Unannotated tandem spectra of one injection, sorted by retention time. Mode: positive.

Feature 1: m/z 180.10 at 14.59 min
Ion m/z | Int. [%]
---: | ---:
54.9910 | 7.0
68.9112 | 9.4
81.0000 | 4.2
82.9300 | 15.7
86.0597 | 3.0
96.9602 | 84.7
100.0561 | 8.2
106.9352 | 14.4
123.9405 | 6.5
124.9783 | 100.0
134.0018 | 4.9
137.1538 | 2.2
137.9988 | 7.5
139.0449 | 2.2
142.0558 | 36.6
152.0618 | 4.4
162.0042 | 28.7
163.0202 | 6.3

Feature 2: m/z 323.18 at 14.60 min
Ion m/z | Int. [%]
---: | ---:
173.1816 | 3.2
205.1893 | 2.7
222.9268 | 2.4
229.1620 | 2.6
231.1568 | 3.3
235.1238 | 21.7
249.1829 | 2.5
259.2011 | 6.6
260.9779 | 3.4
263.1148 | 5.9
265.0811 | 2.5
275.1353 | 3.0
277.0365 | 12.1
278.0850 | 5.0
279.3258 | 5.6
281.1024 | 3.0
287.0251 | 22.0
305.1018 | 100.0

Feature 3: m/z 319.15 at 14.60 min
Ion m/z | Int. [%]
---: | ---:
226.9976 | 3.3
229.1414 | 4.7
237.2570 | 2.2
255.1088 | 5.3
257.2121 | 3.0
259.1795 | 9.4
260.1431 | 2.2
261.2152 | 5.2
273.1202 | 19.7
274.1201 | 4.9
275.0838 | 6.1
277.2021 | 5.6
283.1405 | 13.1
287.1111 | 2.1
289.1033 | 2.9
291.0462 | 6.5
301.0250 | 100.0
302.1426 | 3.5

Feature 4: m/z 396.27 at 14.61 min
Ion m/z | Int. [%]
---: | ---:
140.0750 | 3.1
260.2679 | 6.2
278.3214 | 4.2
288.0757 | 11.0
306.2130 | 44.4
324.1724 | 100.0
333.1203 | 16.3
336.0281 | 5.3
337.1031 | 5.6
350.2433 | 21.9
351.1712 | 23.6
352.0957 | 5.6
352.9694 | 6.8
359.9847 | 4.0
360.9959 | 8.3
364.3851 | 3.6
378.1437 | 66.7
379.0720 | 49.8

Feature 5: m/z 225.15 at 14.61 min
Ion m/z | Int. [%]
---: | ---:
109.0904 | 3.6
123.1018 | 6.7
126.9517 | 3.7
150.9890 | 4.0
163.0236 | 10.7
165.0313 | 13.1
166.0910 | 5.1
166.9810 | 6.2
179.0767 | 14.5
179.9587 | 3.8
183.0854 | 11.1
184.1275 | 3.7
189.1812 | 10.9
192.1311 | 4.6
193.1081 | 10.0
196.9952 | 13.3
206.1353 | 7.0
206.9931 | 100.0

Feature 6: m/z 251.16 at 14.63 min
Ion m/z | Int. [%]
---: | ---:
123.1058 | 2.7
151.0490 | 5.0
161.1135 | 2.6
163.0220 | 3.7
173.0554 | 3.5
174.9720 | 2.3
176.9216 | 4.8
187.0768 | 6.2
191.0737 | 7.7
193.0406 | 4.5
201.2452 | 2.8
205.0901 | 10.6
207.1229 | 3.7
209.1207 | 5.3
215.0711 | 10.7
223.0325 | 6.7
233.0498 | 100.0

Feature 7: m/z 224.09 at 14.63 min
Ion m/z | Int. [%]
---: | ---:
114.1260 | 2.8
130.1160 | 2.8
163.0304 | 6.9
163.9691 | 13.0
164.9787 | 13.8
165.9897 | 9.2
177.0425 | 5.5
177.9932 | 12.3
179.0760 | 2.9
181.0522 | 4.2
182.0983 | 4.3
182.9370 | 5.8
192.0284 | 100.0
193.1584 | 4.8
196.0591 | 19.2
205.0331 | 14.9
206.0694 | 70.0
206.9991 | 5.7

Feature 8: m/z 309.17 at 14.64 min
Ion m/z | Int. [%]
---: | ---:
199.0414 | 9.3
207.2410 | 2.1
225.0987 | 3.9
235.0618 | 3.2
245.0726 | 5.5
247.0887 | 2.5
249.0294 | 5.5
259.2354 | 3.1
263.0872 | 14.8
264.1232 | 3.0
265.0170 | 7.9
267.0738 | 2.7
273.1012 | 17.6
276.9003 | 3.5
281.1694 | 15.0
290.2007 | 6.7
291.0827 | 100.0
292.0388 | 5.2

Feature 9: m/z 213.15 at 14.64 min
Ion m/z | Int. [%]
---: | ---:
123.1667 | 4.3
138.9292 | 5.2
149.0959 | 5.9
151.0305 | 6.1
153.0894 | 5.2
156.9040 | 4.3
163.1294 | 10.2
167.0752 | 7.2
169.1468 | 3.4
170.9290 | 23.0
172.1422 | 4.7
177.2060 | 14.9
181.0110 | 5.2
185.1313 | 14.0
186.2210 | 4.6
195.0111 | 100.0
196.1341 | 3.5
198.2346 | 7.6

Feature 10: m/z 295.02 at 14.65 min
Ion m/z | Int. [%]
---: | ---:
107.0076 | 2.7
131.0444 | 8.8
149.0139 | 10.7
167.0016 | 19.5
205.2416 | 2.3
231.0800 | 6.8
234.0267 | 3.7
234.9687 | 6.4
236.8021 | 6.8
249.1056 | 9.7
250.0964 | 4.8
252.0800 | 5.0
253.1127 | 6.8
259.1564 | 10.4
276.1591 | 20.5
276.9800 | 100.0

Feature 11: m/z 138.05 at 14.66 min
Ion m/z | Int. [%]
---: | ---:
69.0001 | 9.5
82.0348 | 6.1
95.0769 | 5.4
95.9969 | 100.0
96.9334 | 29.6
109.9135 | 34.6
120.0337 | 18.3
122.9401 | 10.2

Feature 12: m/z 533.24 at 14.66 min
Ion m/z | Int. [%]
---: | ---:
411.3225 | 4.0
413.0853 | 4.5
427.0550 | 2.7
469.2086 | 4.7
471.2560 | 5.3
472.2131 | 5.7
473.1295 | 7.8
478.9081 | 12.2
487.1934 | 9.7
488.1286 | 6.3
489.2892 | 8.6
497.1382 | 20.8
500.9924 | 3.4
502.2389 | 2.8
514.1045 | 8.5
515.0567 | 100.0
515.6105 | 4.8
516.1292 | 12.6

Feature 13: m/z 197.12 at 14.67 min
Ion m/z | Int. [%]
---: | ---:
94.8797 | 8.7
108.9678 | 10.6
123.1424 | 5.2
125.0121 | 6.4
136.9994 | 26.1
138.1147 | 5.4
141.1404 | 7.0
151.0115 | 10.4
152.1377 | 4.5
153.1337 | 6.5
154.0636 | 22.3
155.0018 | 29.7
161.0315 | 11.0
165.0395 | 4.2
169.0564 | 19.4
179.0468 | 100.0
180.1201 | 5.0
181.9809 | 4.6

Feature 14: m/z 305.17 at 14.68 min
Ion m/z | Int. [%]
---: | ---:
189.0708 | 4.0
207.1294 | 7.6
217.0252 | 2.9
229.0993 | 3.4
231.0246 | 3.1
241.0761 | 4.5
243.1140 | 2.3
245.1916 | 7.1
247.1227 | 5.6
259.1187 | 13.8
261.1489 | 2.3
262.9834 | 3.6
269.0964 | 12.5
273.0508 | 3.5
277.0279 | 8.0
286.3084 | 3.2
287.0602 | 100.0
287.9634 | 4.2

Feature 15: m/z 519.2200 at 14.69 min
Ion m/z | Int. [%]
---: | ---:
345.2780 | 3.9
391.2700 | 19.5
392.2593 | 3.7
415.2467 | 3.9
445.1613 | 5.3
455.3109 | 7.5
457.1400 | 3.4
470.9846 | 3.2
473.2381 | 14.1
475.2781 | 5.4
483.1082 | 26.9
484.0827 | 4.2
487.2237 | 5.9
491.0840 | 4.4
500.3490 | 14.1
501.1882 | 100.0
502.0798 | 11.7
509.7648 | 5.7

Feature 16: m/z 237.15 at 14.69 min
Ion m/z | Int. [%]
---: | ---:
135.0652 | 4.9
148.9531 | 3.5
159.2092 | 9.6
163.0870 | 9.0
166.9559 | 3.7
173.0453 | 3.0
174.9054 | 2.9
177.0097 | 13.9
179.0941 | 6.3
181.0132 | 4.5
191.1781 | 21.7
193.1608 | 3.9
195.0407 | 11.1
201.1417 | 4.9
209.0196 | 11.4
219.0471 | 100.0
220.1967 | 4.9
237.1498 | 19.0

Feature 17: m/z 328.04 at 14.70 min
Ion m/z | Int. [%]
---: | ---:
164.9631 | 9.2
250.0693 | 5.9
251.0347 | 6.0
265.2174 | 9.1
266.1927 | 5.1
268.3061 | 5.5
281.1980 | 9.0
282.1320 | 11.0
283.0440 | 16.9
291.2232 | 5.3
292.2849 | 19.4
292.9959 | 14.6
298.1986 | 5.8
299.2215 | 5.1
300.3363 | 5.9
309.0875 | 32.3
310.1691 | 100.0
310.9445 | 73.6

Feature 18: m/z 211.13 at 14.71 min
Ion m/z | Int. [%]
---: | ---:
98.9492 | 4.0
109.0278 | 5.1
111.1101 | 7.0
113.0278 | 6.5
123.0727 | 3.7
127.1004 | 3.9
133.1093 | 5.1
140.9987 | 3.9
149.1666 | 5.3
151.0738 | 14.2
153.0626 | 6.7
155.0906 | 5.0
164.9848 | 16.4
167.0000 | 5.5
169.1237 | 18.4
175.0817 | 21.5
183.1173 | 11.0
193.0280 | 100.0

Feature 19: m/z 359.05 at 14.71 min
Ion m/z | Int. [%]
---: | ---:
213.0867 | 11.3
271.1211 | 2.3
281.0704 | 4.5
295.1259 | 14.3
296.1088 | 2.2
299.2472 | 3.5
313.0437 | 12.9
314.2389 | 3.0
315.2800 | 3.6
323.1220 | 10.6
327.1263 | 2.2
331.1909 | 2.6
340.2546 | 17.0
341.0735 | 100.0

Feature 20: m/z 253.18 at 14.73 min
Ion m/z | Int. [%]
---: | ---:
125.0378 | 6.6
143.1033 | 5.8
163.2117 | 4.0
175.1533 | 2.9
179.1540 | 4.4
189.0080 | 2.8
191.1754 | 4.3
193.1074 | 7.4
194.9337 | 7.1
197.0664 | 6.2
203.2155 | 3.7
207.0531 | 13.0
209.0128 | 3.3
211.0862 | 5.9
217.1146 | 9.3
225.0669 | 7.8
235.0543 | 100.0
236.0938 | 4.3

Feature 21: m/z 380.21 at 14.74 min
Ion m/z | Int. [%]
---: | ---:
115.9796 | 7.6
119.0189 | 5.8
161.0497 | 3.8
190.0837 | 19.8
202.2410 | 3.7
220.1117 | 5.1
234.1251 | 21.3
276.1289 | 100.0
294.2455 | 4.6
296.1405 | 3.4
318.2086 | 4.8
334.1417 | 3.9
335.2451 | 10.4
338.0708 | 59.5
344.0839 | 5.3
344.8649 | 4.3
362.0890 | 35.1
363.0752 | 19.6

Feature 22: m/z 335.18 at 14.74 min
Ion m/z | Int. [%]
---: | ---:
207.1357 | 5.4
231.0199 | 2.3
247.0733 | 2.5
261.0052 | 2.4
271.2226 | 4.5
272.9658 | 2.6
275.1514 | 6.5
277.1893 | 2.6
289.1463 | 22.4
290.1848 | 2.5
291.0701 | 5.1
292.9998 | 3.6
299.0984 | 15.9
303.2994 | 2.5
317.0551 | 100.0
318.1184 | 4.2

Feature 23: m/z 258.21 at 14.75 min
Ion m/z | Int. [%]
---: | ---:
153.1642 | 4.5
184.0505 | 5.8
190.0489 | 4.1
195.1139 | 5.3
198.0232 | 7.4
199.0796 | 4.5
212.1582 | 25.8
213.0091 | 58.6
215.0923 | 12.2
216.1456 | 21.2
222.1403 | 7.7
226.0181 | 10.8
228.1079 | 9.2
230.0265 | 16.8
231.0513 | 7.5
240.1106 | 100.0
240.9974 | 89.2
243.1218 | 9.0

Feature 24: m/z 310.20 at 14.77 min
Ion m/z | Int. [%]
---: | ---:
123.0466 | 3.8
164.9797 | 4.7
182.2182 | 3.4
210.8149 | 3.3
237.2339 | 5.1
246.1121 | 4.9
250.1069 | 9.6
264.1300 | 9.9
265.0558 | 29.6
265.9560 | 8.2
266.9186 | 12.3
268.1035 | 4.3
274.2199 | 9.5
278.0748 | 5.5
282.2755 | 12.7
292.1100 | 100.0
293.1092 | 35.7
295.2729 | 3.8

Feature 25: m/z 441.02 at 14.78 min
Ion m/z | Int. [%]
---: | ---:
301.1012 | 4.0
314.0052 | 3.3
349.1877 | 3.8
353.1946 | 3.4
377.1093 | 10.1
378.2077 | 10.7
379.1380 | 6.4
394.1487 | 10.0
395.1562 | 24.6
396.2661 | 6.6
397.1455 | 14.7
397.9354 | 3.8
404.2267 | 5.4
405.0076 | 23.9
414.0843 | 3.7
422.0598 | 48.5
423.0461 | 100.0
423.9047 | 8.7

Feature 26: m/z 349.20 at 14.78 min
Ion m/z | Int. [%]
---: | ---:
221.0390 | 5.2
231.1095 | 3.2
257.1241 | 2.9
267.1786 | 2.8
275.1774 | 4.2
285.0844 | 4.9
287.0651 | 6.2
289.2114 | 7.7
295.1742 | 3.7
303.1155 | 22.2
304.1585 | 4.7
305.0846 | 6.6
307.0504 | 5.6
313.2306 | 19.0
321.0964 | 10.1
330.1803 | 7.1
331.0404 | 100.0
332.1667 | 5.9

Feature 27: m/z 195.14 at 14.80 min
Ion m/z | Int. [%]
---: | ---:
72.9169 | 3.3
110.9360 | 2.3
121.0244 | 12.8
123.0755 | 3.1
135.0219 | 9.9
137.0156 | 11.5
138.0948 | 2.4
149.0379 | 9.5
153.0154 | 3.8
159.0292 | 3.8
166.9750 | 2.6
177.0558 | 100.0

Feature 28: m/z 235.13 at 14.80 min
Ion m/z | Int. [%]
---: | ---:
134.9035 | 3.1
137.1247 | 3.5
147.1068 | 2.8
151.0227 | 2.9
153.1166 | 3.1
161.1381 | 3.3
165.0719 | 2.7
173.1782 | 3.7
175.0892 | 10.9
177.1098 | 2.7
179.0669 | 14.9
189.0632 | 23.8
191.1261 | 2.9
193.0710 | 9.3
199.1064 | 4.0
205.0799 | 53.1
207.0297 | 5.5
217.0626 | 100.0

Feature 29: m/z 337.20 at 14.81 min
Ion m/z | Int. [%]
---: | ---:
133.1541 | 2.2
173.1199 | 12.9
191.0831 | 5.2
209.0921 | 6.4
233.0245 | 2.5
259.1859 | 3.7
273.1235 | 6.0
275.2560 | 3.2
277.1064 | 3.4
290.9756 | 8.9
292.1624 | 2.4
292.9721 | 4.3
301.1046 | 20.1
305.0712 | 2.1
309.1730 | 2.5
319.0520 | 100.0
320.0056 | 9.6

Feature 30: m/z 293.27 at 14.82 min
Ion m/z | Int. [%]
---: | ---:
219.0770 | 41.2
220.1830 | 100.0
233.0327 | 2.9
247.1084 | 3.6
257.0582 | 3.5
265.0857 | 3.3
275.0816 | 28.8

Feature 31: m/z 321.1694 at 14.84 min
Ion m/z | Int. [%]
---: | ---:
203.0426 | 3.3
220.9529 | 4.2
232.9271 | 4.1
245.0865 | 3.6
247.0910 | 3.6
257.0960 | 4.0
259.1234 | 3.5
261.0755 | 11.7
263.2522 | 3.4
275.1316 | 20.9
276.1268 | 4.7
277.1579 | 7.2
279.2219 | 3.0
285.0957 | 14.2
288.9862 | 3.9
293.0188 | 6.1
303.0489 | 100.0
321.1728 | 7.2

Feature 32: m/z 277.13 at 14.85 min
Ion m/z | Int. [%]
---: | ---:
156.9251 | 3.0
175.0594 | 3.1
189.2022 | 3.4
191.1723 | 2.1
202.9204 | 100.0
213.0403 | 2.6
217.1173 | 6.0
221.0664 | 2.0
231.0366 | 22.7
235.2456 | 7.8
241.1918 | 6.3
249.1205 | 4.6
258.1085 | 3.9
259.0229 | 57.8
260.0997 | 4.5

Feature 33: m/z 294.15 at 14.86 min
Ion m/z | Int. [%]
---: | ---:
219.2032 | 26.0
220.1716 | 100.0
221.1651 | 13.0
249.1014 | 2.2
258.2372 | 2.4
266.0930 | 3.2
275.0932 | 3.6
276.0796 | 17.0
277.0953 | 15.5

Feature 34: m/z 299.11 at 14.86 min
Ion m/z | Int. [%]
---: | ---:
178.9676 | 5.7
209.1718 | 6.0
211.0275 | 40.8
217.1664 | 6.2
225.0284 | 15.3
235.1999 | 6.4
237.1279 | 4.1
239.1045 | 8.8
253.0998 | 17.0
254.1579 | 10.9
256.1225 | 4.6
263.1632 | 10.8
267.0936 | 6.6
270.1053 | 5.3
271.0730 | 59.4
280.1523 | 13.5
281.1257 | 100.0
282.0673 | 5.7

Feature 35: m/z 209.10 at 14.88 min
Ion m/z | Int. [%]
---: | ---:
136.9520 | 2.0
148.9774 | 100.0
153.1834 | 2.2
157.1905 | 2.2
158.0957 | 13.3
163.0409 | 50.8
164.1035 | 2.1
165.1915 | 2.5
167.0635 | 3.8
181.1254 | 3.0
191.0240 | 64.4

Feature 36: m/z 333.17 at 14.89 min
Ion m/z | Int. [%]
---: | ---:
137.9941 | 16.7
194.9520 | 4.0
204.9942 | 7.3
219.1527 | 2.5
225.1406 | 2.6
255.0811 | 3.5
258.9968 | 2.4
269.1951 | 7.6
271.2224 | 2.7
273.1446 | 8.0
275.2463 | 2.8
277.1639 | 2.7
287.0869 | 16.3
289.2599 | 3.5
297.0715 | 14.7
305.0598 | 4.8
315.0724 | 100.0
316.1237 | 4.8

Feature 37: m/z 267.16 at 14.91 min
Ion m/z | Int. [%]
---: | ---:
178.9476 | 2.4
185.1347 | 3.0
187.2295 | 2.2
188.9903 | 5.2
191.0828 | 2.3
201.2590 | 2.7
203.2303 | 4.0
205.1736 | 2.4
206.9992 | 7.0
209.1321 | 15.2
211.1051 | 7.2
217.1907 | 4.3
221.0250 | 14.8
225.0743 | 4.3
231.0106 | 12.6
239.0755 | 4.8
249.0408 | 100.0
250.2627 | 2.8

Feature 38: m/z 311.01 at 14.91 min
Ion m/z | Int. [%]
---: | ---:
119.0804 | 8.2
147.0159 | 21.7
158.9859 | 3.3
165.0138 | 21.3
187.1028 | 3.3
250.9855 | 7.1
255.0334 | 2.6
265.1171 | 23.6
266.2983 | 2.7
267.0559 | 3.7
268.3141 | 3.9
269.2405 | 3.9
275.0794 | 11.7
279.2621 | 3.7
283.2432 | 9.5
292.2551 | 14.3
293.1021 | 100.0
294.1030 | 6.4

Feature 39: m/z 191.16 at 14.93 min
Ion m/z | Int. [%]
---: | ---:
96.9847 | 2.5
101.0904 | 3.5
114.9450 | 100.0
117.0192 | 4.6
131.0966 | 4.5
134.9707 | 7.6
145.0621 | 4.8
149.0462 | 16.1
149.8380 | 24.0
163.0122 | 11.1
173.0228 | 64.4
173.8714 | 5.9
175.0776 | 8.2

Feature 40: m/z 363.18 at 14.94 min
Ion m/z | Int. [%]
---: | ---:
174.9362 | 2.4
217.1538 | 3.7
230.1248 | 6.0
235.1054 | 6.3
245.0141 | 3.7
285.2446 | 2.6
289.1014 | 2.6
299.2156 | 5.0
301.0883 | 3.8
303.1978 | 2.9
317.0923 | 14.6
318.1788 | 3.1
319.1046 | 4.5
327.1134 | 20.2
335.1118 | 4.2
344.1117 | 7.8
345.0517 | 100.0
346.0191 | 4.8

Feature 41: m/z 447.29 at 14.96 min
Ion m/z | Int. [%]
---: | ---:
239.2869 | 3.1
273.2190 | 3.0
319.0773 | 4.2
365.1844 | 2.7
371.3009 | 4.1
383.2032 | 8.8
387.2997 | 4.4
389.3094 | 9.3
393.1166 | 3.6
400.9311 | 8.7
402.9275 | 6.8
404.1843 | 3.4
411.1689 | 13.7
419.0368 | 4.6
428.2674 | 3.1
429.0293 | 80.3
430.0604 | 7.0
447.2951 | 100.0

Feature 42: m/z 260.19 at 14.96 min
Ion m/z | Int. [%]
---: | ---:
173.8468 | 10.2
188.8801 | 14.3
190.0665 | 9.0
198.0061 | 6.7
200.0922 | 13.8
212.0816 | 9.1
214.2436 | 7.8
215.0717 | 25.5
216.1973 | 12.3
217.0467 | 13.2
218.0907 | 23.9
219.1126 | 10.4
228.1421 | 11.3
232.1708 | 26.1
233.1652 | 6.2
241.0236 | 22.8
242.0106 | 100.0
243.0962 | 21.6

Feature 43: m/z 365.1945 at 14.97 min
Ion m/z | Int. [%]
---: | ---:
168.1005 | 2.6
168.9567 | 3.1
179.0832 | 7.6
180.1342 | 5.0
237.1364 | 2.6
261.1665 | 2.8
263.1880 | 2.3
287.1382 | 2.4
301.1848 | 4.8
305.1742 | 4.5
319.1524 | 13.4
320.0090 | 3.2
321.2093 | 4.1
329.1176 | 15.6
337.1141 | 2.5
346.1961 | 11.5
347.0490 | 100.0
348.0266 | 8.2

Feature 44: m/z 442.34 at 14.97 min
Ion m/z | Int. [%]
---: | ---:
301.2481 | 2.6
315.1455 | 15.4
366.9257 | 2.1
379.2041 | 4.5
388.0728 | 2.2
396.2256 | 4.5
397.1356 | 7.7
398.3143 | 3.5
399.1574 | 3.8
406.0966 | 9.0
407.2050 | 5.2
411.4074 | 2.4
414.2645 | 2.4
424.1698 | 44.0
425.1207 | 100.0

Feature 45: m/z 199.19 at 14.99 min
Ion m/z | Int. [%]
---: | ---:
82.0301 | 4.8
83.0164 | 7.3
107.0359 | 8.0
108.0938 | 5.8
111.0609 | 8.0
123.0115 | 11.2
138.9208 | 12.0
139.9818 | 5.6
143.0919 | 7.7
149.0630 | 18.7
153.0621 | 13.8
155.1403 | 7.2
157.0453 | 20.8
157.8746 | 16.9
163.0900 | 8.8
170.9863 | 23.8
181.0156 | 100.0
181.9422 | 13.7

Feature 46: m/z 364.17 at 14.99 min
Ion m/z | Int. [%]
---: | ---:
161.1016 | 32.5
168.0296 | 49.5
179.1260 | 100.0
186.0366 | 18.6
230.1270 | 4.6
236.1273 | 5.5
301.0129 | 7.8
317.2179 | 4.9
318.1604 | 14.2
319.1683 | 18.2
322.2236 | 5.7
328.0689 | 20.5
329.0912 | 8.7
344.9403 | 18.7
346.1812 | 98.6
347.1418 | 46.5
355.1019 | 4.9
355.7236 | 4.7

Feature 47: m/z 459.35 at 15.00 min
Ion m/z | Int. [%]
---: | ---:
275.1086 | 3.2
331.2079 | 4.2
333.1028 | 2.9
370.1596 | 3.0
377.2870 | 8.0
379.1365 | 4.4
395.1346 | 9.3
396.2169 | 2.9
397.1122 | 3.7
399.2318 | 5.2
405.3956 | 3.2
413.2873 | 13.2
413.9912 | 6.2
415.4008 | 3.1
423.2308 | 28.4
431.3307 | 4.6
441.0394 | 100.0
442.1036 | 19.9

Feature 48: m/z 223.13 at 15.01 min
Ion m/z | Int. [%]
---: | ---:
137.0844 | 7.4
149.0277 | 4.4
150.9828 | 6.3
153.0658 | 3.6
159.1384 | 4.3
162.9748 | 23.3
165.0526 | 34.5
167.1398 | 3.6
177.0231 | 28.4
179.0131 | 5.0
179.8870 | 4.5
181.0719 | 10.3
187.0281 | 4.6
191.1770 | 4.0
195.1957 | 13.6
204.1448 | 3.6
205.0634 | 100.0
205.9759 | 3.6

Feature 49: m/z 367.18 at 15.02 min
Ion m/z | Int. [%]
---: | ---:
267.0601 | 3.5
285.1685 | 3.9
286.9383 | 4.1
289.1686 | 2.1
303.0661 | 6.5
305.2302 | 2.4
312.9340 | 6.3
321.0924 | 12.1
322.1489 | 8.9
324.3525 | 2.1
331.1883 | 22.0
332.2081 | 3.1
339.1133 | 5.1
347.7451 | 5.7
348.2843 | 7.3
349.0921 | 100.0
350.1603 | 15.1

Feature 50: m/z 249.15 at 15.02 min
Ion m/z | Int. [%]
---: | ---:
121.0540 | 3.4
143.1469 | 2.7
162.9295 | 3.3
171.0474 | 3.7
175.0812 | 6.8
185.2364 | 3.7
186.9558 | 3.6
189.0514 | 13.1
191.0461 | 3.6
193.1517 | 10.6
203.1462 | 23.7
205.2086 | 5.9
206.0929 | 3.1
207.0577 | 9.5
213.1426 | 7.9
221.0923 | 9.7
231.0559 | 100.0
232.1097 | 5.2

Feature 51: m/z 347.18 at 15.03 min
Ion m/z | Int. [%]
---: | ---:
174.1811 | 4.3
201.1828 | 2.3
214.2286 | 4.6
265.1686 | 3.6
273.0759 | 3.4
283.0930 | 7.2
285.0969 | 7.2
287.1667 | 4.8
290.9722 | 2.5
301.1466 | 16.5
302.0046 | 4.8
303.1593 | 2.1
311.1407 | 14.9
315.2990 | 3.9
319.1591 | 3.7
328.2744 | 4.1
329.0940 | 100.0
330.3557 | 6.0

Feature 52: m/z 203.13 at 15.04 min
Ion m/z | Int. [%]
---: | ---:
110.9000 | 2.8
120.9930 | 3.3
145.0556 | 8.2
147.0888 | 4.8
157.1136 | 5.9
159.0665 | 6.7
160.9721 | 12.3
161.9959 | 2.1
175.0045 | 15.4
184.9948 | 100.0

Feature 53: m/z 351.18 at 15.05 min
Ion m/z | Int. [%]
---: | ---:
251.0624 | 3.3
277.0655 | 4.0
287.1005 | 4.0
289.3011 | 4.3
291.2553 | 4.8
297.1868 | 3.1
304.1679 | 2.3
305.1089 | 10.8
306.0275 | 3.5
315.1559 | 10.7
319.0269 | 3.7
321.3553 | 2.4
323.1353 | 6.7
332.1716 | 6.9
332.9695 | 100.0
334.2581 | 6.5

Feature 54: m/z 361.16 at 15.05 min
Ion m/z | Int. [%]
---: | ---:
179.1100 | 3.8
233.1261 | 4.7
234.1619 | 4.4
283.1000 | 7.2
297.0666 | 10.0
299.1067 | 3.4
301.2460 | 9.4
314.1363 | 3.9
315.0869 | 23.7
316.1349 | 10.9
317.1227 | 8.6
318.1437 | 16.9
319.2005 | 5.1
325.0611 | 14.0
329.1140 | 6.3
342.2344 | 15.0
343.1268 | 100.0
344.0445 | 10.2

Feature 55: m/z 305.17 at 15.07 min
Ion m/z | Int. [%]
---: | ---:
177.0358 | 3.2
204.9962 | 17.0
217.2032 | 4.3
219.2724 | 5.5
220.2269 | 3.3
231.2480 | 3.1
241.1145 | 7.6
243.1089 | 3.9
245.0114 | 12.2
247.0368 | 5.4
259.0647 | 15.0
261.1731 | 4.1
263.2475 | 4.6
269.0536 | 13.2
277.1811 | 7.8
286.2010 | 3.5
287.1384 | 100.0
288.0477 | 4.0

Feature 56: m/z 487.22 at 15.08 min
Ion m/z | Int. [%]
---: | ---:
327.1531 | 12.7
341.1031 | 8.5
345.1242 | 13.0
346.2717 | 3.8
359.2176 | 40.6
360.2790 | 7.1
400.2351 | 4.4
423.0092 | 3.8
440.3553 | 4.6
441.2096 | 7.3
442.2269 | 8.3
443.3406 | 4.0
450.4117 | 3.8
451.1594 | 13.2
455.1278 | 4.1
468.2293 | 13.9
469.1534 | 100.0
470.0568 | 10.8

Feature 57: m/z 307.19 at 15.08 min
Ion m/z | Int. [%]
---: | ---:
151.0390 | 3.9
205.1962 | 2.8
207.0393 | 4.3
219.0941 | 4.2
235.0765 | 2.8
243.1396 | 5.2
247.0798 | 6.4
249.0499 | 2.6
251.1513 | 2.5
261.1021 | 16.3
263.1133 | 4.5
265.0769 | 4.3
271.0771 | 22.6
275.3011 | 4.2
279.1582 | 4.9
288.2238 | 5.2
289.0999 | 100.0
290.1648 | 5.9

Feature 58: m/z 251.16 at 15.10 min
Ion m/z | Int. [%]
---: | ---:
108.9680 | 3.6
122.9724 | 3.2
163.0930 | 4.8
175.1141 | 4.5
177.0911 | 6.6
179.1035 | 5.4
187.1609 | 3.4
191.0918 | 8.5
193.1507 | 4.1
195.1532 | 2.5
201.2505 | 4.5
205.0394 | 12.0
207.0515 | 4.9
209.0180 | 8.7
215.1928 | 10.7
223.2134 | 5.9
233.0471 | 100.0
234.0350 | 6.4

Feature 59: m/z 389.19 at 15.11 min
Ion m/z | Int. [%]
---: | ---:
227.1558 | 2.4
281.1883 | 3.2
283.0839 | 3.6
285.1595 | 3.6
288.9785 | 2.5
315.1596 | 3.4
325.1442 | 5.5
325.9955 | 4.0
327.3586 | 4.2
329.1355 | 7.3
330.2316 | 2.9
343.0801 | 11.5
345.1067 | 6.0
353.2321 | 13.4
359.1833 | 2.4
361.1326 | 5.8
371.1106 | 100.0
371.9854 | 7.1

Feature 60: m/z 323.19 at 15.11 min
Ion m/z | Int. [%]
---: | ---:
180.9519 | 3.1
219.1449 | 3.8
235.2386 | 2.9
245.1416 | 5.5
249.1671 | 2.9
259.2435 | 5.8
262.9978 | 13.8
265.0548 | 4.7
269.0203 | 3.4
276.9744 | 13.7
279.2110 | 3.4
279.9832 | 2.8
281.1354 | 3.1
287.0590 | 20.0
291.2190 | 5.9
294.8200 | 2.7
305.0977 | 100.0
305.9624 | 3.6

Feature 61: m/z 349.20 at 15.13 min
Ion m/z | Int. [%]
---: | ---:
203.0341 | 2.9
221.1000 | 3.1
243.2932 | 2.6
245.1585 | 3.1
267.2169 | 3.5
275.0821 | 2.7
285.1827 | 4.2
287.1689 | 3.0
289.1147 | 8.9
291.2360 | 3.2
295.2716 | 3.6
303.0603 | 14.0
313.0341 | 17.5
317.0518 | 2.6
320.9651 | 6.1
330.1863 | 5.1
331.0822 | 100.0
332.0079 | 4.4

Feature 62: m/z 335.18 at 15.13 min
Ion m/z | Int. [%]
---: | ---:
189.0762 | 2.3
207.1572 | 2.4
235.0079 | 11.4
247.1953 | 3.0
249.0627 | 3.9
257.0893 | 2.9
259.0963 | 2.4
261.2781 | 2.3
271.1839 | 5.9
275.1954 | 5.8
277.2382 | 4.0
281.1415 | 3.1
289.1884 | 18.9
291.1279 | 4.1
299.2160 | 19.1
306.6695 | 3.6
317.0755 | 100.0
318.1088 | 5.1

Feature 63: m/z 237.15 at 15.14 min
Ion m/z | Int. [%]
---: | ---:
135.1391 | 2.6
147.1488 | 6.5
153.1271 | 6.3
159.1933 | 6.8
161.1945 | 2.9
165.0071 | 6.7
167.1237 | 6.0
172.9650 | 6.6
177.0900 | 16.3
177.9554 | 3.3
179.0701 | 3.8
181.0006 | 4.4
191.0643 | 24.2
195.0462 | 12.0
201.0581 | 6.9
209.0347 | 10.0
219.0400 | 100.0
220.1169 | 4.8

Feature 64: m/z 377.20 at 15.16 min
Ion m/z | Int. [%]
---: | ---:
213.0791 | 3.1
249.1447 | 4.0
295.2829 | 3.4
313.2154 | 4.8
314.2769 | 2.6
315.1676 | 2.7
317.2769 | 4.1
319.0298 | 3.3
331.1891 | 13.6
332.1159 | 8.5
333.2599 | 4.7
334.8905 | 2.8
341.1936 | 15.4
345.1696 | 3.1
349.0399 | 3.5
358.2296 | 18.8
359.0678 | 100.0
360.1522 | 10.1

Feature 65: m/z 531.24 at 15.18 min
Ion m/z | Int. [%]
---: | ---:
243.0480 | 5.7
345.2332 | 5.6
359.1898 | 5.5
371.2018 | 24.4
385.2512 | 20.1
389.1934 | 30.9
403.2318 | 79.1
404.1668 | 16.1
473.2668 | 7.5
477.1525 | 5.6
485.2858 | 7.4
495.0615 | 16.3
495.7122 | 4.6
512.1559 | 10.2
513.1059 | 100.0
513.9249 | 6.1
514.4920 | 7.5
531.2336 | 53.3

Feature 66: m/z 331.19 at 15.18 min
Ion m/z | Int. [%]
---: | ---:
163.1102 | 2.9
176.9450 | 2.1
189.0095 | 2.2
203.1943 | 7.0
215.1052 | 2.4
231.2088 | 9.6
243.1933 | 3.3
257.2352 | 3.7
267.0520 | 4.4
269.1545 | 4.0
271.1241 | 6.6
285.0933 | 15.1
287.1359 | 3.2
289.1262 | 2.8
295.1222 | 10.1
303.1145 | 6.6
313.0511 | 100.0
313.8952 | 3.1

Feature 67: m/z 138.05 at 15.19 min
Ion m/z | Int. [%]
---: | ---:
68.9522 | 3.2
84.0276 | 3.2
95.8815 | 100.0
96.9774 | 31.8
109.8863 | 47.0
111.0338 | 3.0
119.8923 | 56.8
121.0766 | 10.6
123.1250 | 3.4

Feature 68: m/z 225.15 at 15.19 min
Ion m/z | Int. [%]
---: | ---:
109.0804 | 4.2
141.0393 | 4.1
149.0774 | 4.3
160.9947 | 3.5
163.1324 | 5.3
164.9116 | 29.7
166.0960 | 5.5
167.0546 | 4.9
179.0636 | 12.9
180.0858 | 5.1
180.9557 | 4.3
183.0745 | 8.5
183.9883 | 3.9
189.0050 | 5.3
197.1328 | 7.8
206.1083 | 4.4
207.0705 | 100.0
208.0873 | 3.9

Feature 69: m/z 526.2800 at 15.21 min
Ion m/z | Int. [%]
---: | ---:
155.0003 | 9.8
173.0094 | 16.0
187.0300 | 89.1
319.0333 | 9.0
349.2430 | 31.2
381.0381 | 58.4
399.1039 | 8.9
403.2057 | 27.1
445.2934 | 10.1
447.2763 | 20.3
473.1901 | 11.4
476.8325 | 13.5
481.0286 | 10.4
490.2989 | 33.5
491.1112 | 68.2
508.1134 | 100.0
508.9472 | 75.0
509.7395 | 10.7

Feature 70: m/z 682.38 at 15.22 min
Ion m/z | Int. [%]
---: | ---:
470.2713 | 12.2
473.2932 | 31.0
527.2596 | 13.4
555.2920 | 10.4
559.6397 | 10.1
583.1549 | 11.5
601.2014 | 10.4
608.4050 | 18.1
620.1685 | 19.5
626.0916 | 14.0
629.1992 | 28.5
636.1375 | 16.0
639.2248 | 19.0
646.2891 | 38.7
652.6146 | 19.5
663.8423 | 100.0
664.3528 | 41.0
665.2053 | 82.0

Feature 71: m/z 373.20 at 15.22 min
Ion m/z | Int. [%]
---: | ---:
201.1434 | 3.3
229.1975 | 5.8
271.1598 | 2.7
272.9738 | 3.1
287.0322 | 2.9
295.0927 | 2.5
309.0510 | 8.1
313.1378 | 11.8
314.0577 | 4.3
327.1418 | 13.1
328.1396 | 6.8
329.2263 | 7.1
331.3378 | 2.7
337.1964 | 13.4
345.2039 | 4.3
354.0332 | 6.8
355.1288 | 100.0
356.0602 | 7.5

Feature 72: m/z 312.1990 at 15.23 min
Ion m/z | Int. [%]
---: | ---:
208.0510 | 4.5
225.1156 | 2.7
226.1649 | 6.5
238.0566 | 3.5
241.2608 | 7.8
248.1793 | 5.0
249.1619 | 12.0
252.1538 | 10.2
256.2838 | 4.5
266.0943 | 9.4
267.0485 | 60.2
268.0933 | 8.8
270.1438 | 3.9
276.1532 | 4.1
277.0468 | 4.0
284.0143 | 11.3
294.1008 | 100.0
295.1111 | 34.5

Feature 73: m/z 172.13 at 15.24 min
Ion m/z | Int. [%]
---: | ---:
87.9411 | 100.0
115.9332 | 2.3
128.0869 | 11.4
129.9362 | 95.2
131.0473 | 2.4
144.0598 | 2.5
153.9268 | 5.2

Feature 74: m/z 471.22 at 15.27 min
Ion m/z | Int. [%]
---: | ---:
191.0920 | 4.4
227.0727 | 100.0
228.1331 | 7.6
245.1196 | 3.3
267.0878 | 63.5
389.2222 | 3.5
393.1956 | 2.9
407.1058 | 10.6
408.2172 | 3.6
411.2331 | 2.9
413.2418 | 3.7
425.1519 | 9.1
426.0869 | 6.6
427.2814 | 7.4
435.0638 | 17.6
452.2620 | 14.7
453.1170 | 66.1
454.2700 | 7.6

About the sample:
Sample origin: Ircinia campana
Instrument: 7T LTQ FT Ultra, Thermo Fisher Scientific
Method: reverse phase LC, positive ESI, FT-ICR
Material: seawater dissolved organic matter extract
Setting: near-shore hard bottom reef
Treatment: exhalent seawater
Project: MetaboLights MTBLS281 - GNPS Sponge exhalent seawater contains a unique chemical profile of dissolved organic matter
